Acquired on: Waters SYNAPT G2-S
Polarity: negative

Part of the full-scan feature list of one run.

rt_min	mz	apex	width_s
2.88	636.172	5.4e2	5
2.88	647.201	5.0e2	12
2.88	177.055	4.2e2	21
2.88	387.166	3.2e2	18
2.88	256.976	2.8e2	7
2.88	425.179	2.2e2	8
2.90	319.139	3.9e3	4
2.90	123.045	3.5e3	26
2.90	547.147	2.6e3	4
2.90	223.061	2.6e3	5
2.90	419.090	2.5e3	5
2.90	335.170	1.7e3	6
2.90	229.108	1.2e3	4
2.90	292.122	9.3e2	3
2.90	209.082	8.5e2	3
2.90	440.157	6.6e2	7
2.90	279.018	6.5e2	9
2.90	326.162	2.8e2	13
2.90	280.974	2.4e2	10
2.92	138.092	3.4e3	5
2.92	653.169	1.5e3	4
2.92	463.090	9.5e2	8
2.92	849.282	8.3e2	5
2.92	428.137	6.6e2	8
2.92	287.054	6.2e2	11
2.92	266.067	6.1e2	8
2.92	427.158	4.3e2	4
2.93	680.070	2.8e3	5
2.93	691.098	2.3e3	6
2.93	616.205	1.8e3	4
2.93	201.113	1.6e3	5
2.93	448.087	1.4e3	5
2.93	713.081	1.4e3	4
2.93	193.050	1.3e3	6
2.93	847.269	1.0e3	5
2.93	103.003	7.8e2	12
2.93	631.186	6.9e2	7
2.93	183.102	6.7e2	7
2.93	461.109	5.2e2	8
2.93	543.048	5.0e2	8
2.93	663.193	4.4e2	5
2.93	360.111	3.1e2	9
2.96	299.055	4.0e3	4
2.96	307.139	2.4e3	5
2.96	166.059	2.3e3	5
2.96	204.067	2.0e3	5
2.96	477.104	8.3e2	7
2.96	344.117	4.3e2	7
2.96	696.046	3.6e2	6
2.96	316.121	3.4e2	7
2.96	791.240	3.0e2	6
2.98	228.124	4.3e3	3
2.98	467.059	4.2e3	5
2.98	361.150	3.8e3	6
2.98	171.102	3.1e3	6
2.98	364.180	2.7e3	13
2.98	359.134	2.2e3	5
2.98	256.119	1.4e3	3
2.98	130.998	8.1e2	10
2.98	424.159	7.8e2	4
2.98	483.034	7.1e2	5
2.98	153.092	6.3e2	8
2.98	381.085	3.7e2	32
3.00	346.097	4.4e3	8
3.00	206.082	2.7e3	3
3.00	427.197	2.3e3	5
3.00	416.155	2.1e3	4
3.00	257.139	5.6e2	6
3.00	397.112	5.5e2	14
3.00	377.181	5.2e2	8
3.00	301.129	3.7e2	23
3.00	318.100	2.2e2	11
3.01	239.090	1.8e3	10
3.01	413.146	1.6e3	4
3.01	380.081	8.5e2	21
3.01	463.125	6.0e2	11
3.01	401.144	3.3e2	19
3.01	154.014	3.2e2	7
3.01	510.043	2.7e2	15
3.03	245.093	4.4e3	4
3.03	120.045	3.5e3	4
3.03	285.171	3.4e3	6
3.03	253.035	1.7e3	12
3.03	296.114	1.7e3	4
3.03	318.137	1.6e3	4
3.03	303.108	1.5e3	7
3.03	187.097	7.9e2	5
3.03	301.085	3.9e2	10
3.03	174.956	3.3e2	4
3.03	160.040	2.9e2	19
3.05	371.132	2.9e3	5
3.05	273.170	1.1e3	6
3.05	693.112	6.7e2	6
3.05	387.106	5.5e2	4
3.05	331.139	5.1e2	4
3.05	210.044	4.3e2	6
3.05	205.007	3.8e2	27
3.05	427.163	2.9e2	16
3.07	113.024	4.1e3	5
3.07	797.251	3.6e3	4
